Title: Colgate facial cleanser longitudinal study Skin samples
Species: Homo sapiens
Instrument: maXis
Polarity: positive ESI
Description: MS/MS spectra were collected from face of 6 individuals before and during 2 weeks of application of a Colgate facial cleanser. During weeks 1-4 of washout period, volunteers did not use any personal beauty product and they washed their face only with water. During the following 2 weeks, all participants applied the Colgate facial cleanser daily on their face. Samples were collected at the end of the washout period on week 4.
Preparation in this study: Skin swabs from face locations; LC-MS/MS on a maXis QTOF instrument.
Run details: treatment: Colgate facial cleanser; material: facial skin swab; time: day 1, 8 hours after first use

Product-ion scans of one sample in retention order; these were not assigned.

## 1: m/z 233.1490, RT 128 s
m/z                Relative intensity
-------------------------------------
85.040             17.0
110.072            8.3
118.047            9.1
139.077            3.3
139.110            9.6
174.143            4.3
175.120            8.3
183.064            6.6
185.086            7.1
190.981            6.1
192.981            11.9
215.117            5.9
216.159            9.6
233.151            100.0

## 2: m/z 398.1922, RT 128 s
m/z                Relative intensity
-------------------------------------
116.072            9.9
157.013            16.4
177.165            10.2
179.083            10.2
237.117            17.7
267.117            10.8
308.198            23.9
316.160            10.0
337.176            20.4
338.101            11.5
354.206            15.0
381.150            11.5
396.210            14.4
398.190            100.0

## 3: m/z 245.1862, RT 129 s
m/z                Relative intensity
-------------------------------------
81.064             7.5
86.097             51.0
131.064            7.4
153.091            8.9
162.100            8.2
188.073            9.8
198.141            12.3
208.141            7.4
209.148            14.5
211.130            21.6
226.127            14.2
227.122            11.3
229.221            9.7
245.183            100.0

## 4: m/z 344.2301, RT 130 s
m/z                Relative intensity
-------------------------------------
105.032            13.8
163.074            58.7
177.032            12.7
177.049            11.5
177.137            13.6
181.049            21.9
185.079            100.0
214.119            50.6
221.139            10.7
229.112            25.3
299.060            11.2
327.088            14.1
327.208            37.5
342.184            13.9

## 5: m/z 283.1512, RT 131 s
m/z                Relative intensity
-------------------------------------
85.027             6.1
172.095            4.7
197.126            5.0
209.083            6.3
243.126            4.5
243.232            7.7
249.146            5.4
265.141            4.7
265.209            5.6
265.250            5.4
266.148            4.7
267.157            11.2
281.108            5.9
283.154            100.0

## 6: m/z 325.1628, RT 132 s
m/z                Relative intensity
-------------------------------------
168.117            15.8
191.008            30.6
192.970            24.9
196.055            21.1
197.056            19.3
201.123            16.6
238.091            21.9
238.145            30.9
281.127            20.4
308.171            24.5
309.241            22.3
315.185            20.4
323.144            37.0
325.161            100.0

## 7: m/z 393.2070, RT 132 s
m/z                Relative intensity
-------------------------------------
86.097             8.8
167.072            16.4
177.028            9.0
179.070            9.6
182.075            8.1
185.038            8.5
185.163            9.6
213.113            19.9
213.159            9.2
215.120            10.3
247.138            7.9
261.167            9.3
391.203            11.6
393.210            100.0

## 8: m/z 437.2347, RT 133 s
m/z                Relative intensity
-------------------------------------
115.037            7.9
125.061            13.9
163.109            9.0
165.086            8.6
179.068            9.3
205.093            8.8
208.105            7.8
211.109            7.9
237.103            7.9
243.049            9.1
283.160            10.9
287.053            7.9
375.084            8.8
437.237            100.0

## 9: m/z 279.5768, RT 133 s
m/z                Relative intensity
-------------------------------------
99.045             40.3
169.084            65.8
182.042            38.9
183.079            45.0
183.138            33.5
189.004            49.7
189.124            100.0
197.086            39.6
201.007            47.7
223.019            40.3
232.174            41.6
251.096            55.7
262.144            40.3
263.090            53.7

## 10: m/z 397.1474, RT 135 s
m/z                Relative intensity
-------------------------------------
167.069            26.0
182.124            8.4
185.120            10.0
189.054            8.0
209.075            9.7
235.088            10.9
271.078            9.9
281.122            8.9
323.149            8.5
335.158            8.4
352.189            23.2
379.184            9.2
395.196            14.2
397.145            100.0

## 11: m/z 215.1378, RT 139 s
m/z                Relative intensity
-------------------------------------
83.050             11.8
121.102            12.7
139.077            10.9
140.118            8.8
155.107            23.4
169.121            11.6
170.084            7.2
173.151            12.0
181.120            10.7
197.121            8.8
197.160            7.4
211.074            12.3
215.140            100.0

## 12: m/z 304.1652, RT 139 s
m/z                Relative intensity
-------------------------------------
102.055            20.3
132.099            17.2
144.075            14.4
159.089            35.2
160.091            13.0
180.105            17.4
186.128            14.0
188.070            19.9
199.086            13.0
205.097            32.4
236.224            13.8
287.141            47.7
302.199            14.0
304.169            100.0

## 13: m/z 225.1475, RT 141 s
m/z                Relative intensity
-------------------------------------
96.084             14.4
97.064             14.8
109.102            19.1
123.116            37.3
140.054            17.9
140.078            20.3
151.111            16.3
155.073            21.3
161.133            20.1
202.048            20.1
206.125            14.4
207.135            100.0
208.140            53.6
225.150            59.3

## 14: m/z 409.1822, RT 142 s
m/z                Relative intensity
-------------------------------------
159.084            12.5
165.095            8.3
223.095            10.7
243.148            7.2
251.106            6.6
257.098            6.6
261.147            9.4
282.080            6.7
289.107            7.4
317.199            7.4
340.229            9.1
403.151            6.6
407.183            18.9
409.180            100.0

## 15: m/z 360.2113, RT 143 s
m/z                Relative intensity
-------------------------------------
101.058            34.5
105.035            36.4
159.083            36.4
163.075            49.5
185.163            68.7
201.122            55.0
213.163            100.0
221.162            35.0
229.117            90.5
230.125            58.6
231.174            58.6
261.142            43.6
271.080            37.3
324.223            40.0

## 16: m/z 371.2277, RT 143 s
m/z                Relative intensity
-------------------------------------
89.059             26.1
95.086             25.1
116.073            25.4
119.093            26.5
127.110            24.4
139.073            26.1
177.114            33.0
233.077            29.9
325.155            32.6
369.135            44.3
369.190            25.1
369.220            36.1
369.292            45.7
371.224            100.0

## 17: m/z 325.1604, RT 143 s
m/z                Relative intensity
-------------------------------------
109.071            8.1
116.067            8.3
189.127            7.9
191.081            11.4
199.064            7.7
204.141            8.3
215.062            7.8
250.253            7.4
253.120            10.4
266.114            8.7
267.122            7.6
302.229            9.4
323.145            17.7
325.162            100.0

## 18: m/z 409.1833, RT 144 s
m/z                Relative intensity
-------------------------------------
85.026             10.6
159.078            12.3
161.093            9.8
164.115            15.0
167.065            9.8
221.099            10.4
223.091            13.7
229.123            18.2
250.070            11.2
283.164            11.1
319.133            11.1
364.157            12.5
407.188            29.2
409.187            100.0

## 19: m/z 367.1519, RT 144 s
m/z                Relative intensity
-------------------------------------
85.035             19.6
116.073            16.8
155.105            14.5
165.109            16.3
192.104            15.1
229.121            15.8
251.094            15.8
280.084            15.1
297.170            19.6
336.111            18.1
349.189            15.3
351.130            27.3
365.137            100.0
367.149            36.7

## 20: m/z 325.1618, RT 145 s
m/z                Relative intensity
-------------------------------------
99.046             18.2
109.060            16.9
139.044            15.4
145.094            15.4
166.085            15.9
174.073            15.4
191.079            16.7
206.111            17.4
208.080            17.9
219.128            15.1
232.081            16.9
307.159            26.1
323.152            51.0
325.159            100.0

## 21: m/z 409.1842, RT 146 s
m/z                Relative intensity
-------------------------------------
115.090            15.0
120.084            19.0
155.078            14.8
191.106            15.2
199.181            16.1
201.074            16.7
209.163            14.4
223.098            14.6
235.097            14.8
243.015            14.2
279.092            13.2
321.201            13.6
407.184            100.0
407.236            16.9

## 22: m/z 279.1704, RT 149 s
m/z                Relative intensity
-------------------------------------
86.095             45.7
88.048             10.1
99.043             8.9
116.042            8.7
120.078            19.1
165.086            8.9
166.091            11.4
203.066            11.0
221.021            10.2
225.154            9.5
242.115            9.7
243.153            11.1
254.096            8.9
279.168            100.0

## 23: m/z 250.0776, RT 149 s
m/z                Relative intensity
-------------------------------------
83.025             72.9
107.043            69.6
110.110            63.0
117.037            64.1
159.078            78.3
174.152            71.8
204.081            92.4
205.080            100.0
213.089            68.5
233.145            85.9
234.080            71.8
237.025            68.5
238.034            78.3
250.079            75.0

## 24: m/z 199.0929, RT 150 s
m/z                Relative intensity
-------------------------------------
97.065             9.5
116.965            7.0
157.995            4.9
165.092            8.9
167.030            6.3
176.017            6.6
180.110            7.5
181.090            12.4
182.109            6.6
199.095            100.0

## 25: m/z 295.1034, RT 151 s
m/z                Relative intensity
-------------------------------------
103.039            21.1
115.036            100.0
121.037            25.0
133.047            64.6
153.092            20.8
169.047            34.5
174.054            20.8
212.073            25.0
214.091            21.1
229.073            37.8
242.118            20.2
259.065            22.3
259.085            20.5
293.208            22.0

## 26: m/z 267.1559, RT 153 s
m/z                Relative intensity
-------------------------------------
159.082            6.0
204.082            6.4
216.076            4.0
231.099            4.4
249.112            100.0
249.148            4.8
250.115            10.6
267.157            95.9

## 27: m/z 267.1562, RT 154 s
m/z                Relative intensity
-------------------------------------
204.078            4.7
219.099            5.9
249.111            100.0
250.114            11.9
267.156            78.4

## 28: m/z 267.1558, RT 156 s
m/z                Relative intensity
-------------------------------------
249.112            69.3
249.145            4.2
267.156            100.0

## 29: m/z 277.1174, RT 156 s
m/z                Relative intensity
-------------------------------------
86.094             42.8
107.067            17.4
111.077            14.0
120.082            100.0
127.041            12.8
156.071            13.6
166.085            35.1
187.081            13.6
187.113            14.9
204.118            14.5
225.155            12.8
231.115            18.3
235.132            13.8
277.120            71.9

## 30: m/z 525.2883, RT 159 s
m/z                Relative intensity
-------------------------------------
169.065            3.5
181.048            21.2
185.077            4.9
189.089            7.9
209.105            3.7
219.100            13.6
267.160            6.8
279.169            11.7
281.137            6.8
283.149            14.2
343.101            10.1
347.149            3.9
523.253            5.1
525.287            100.0
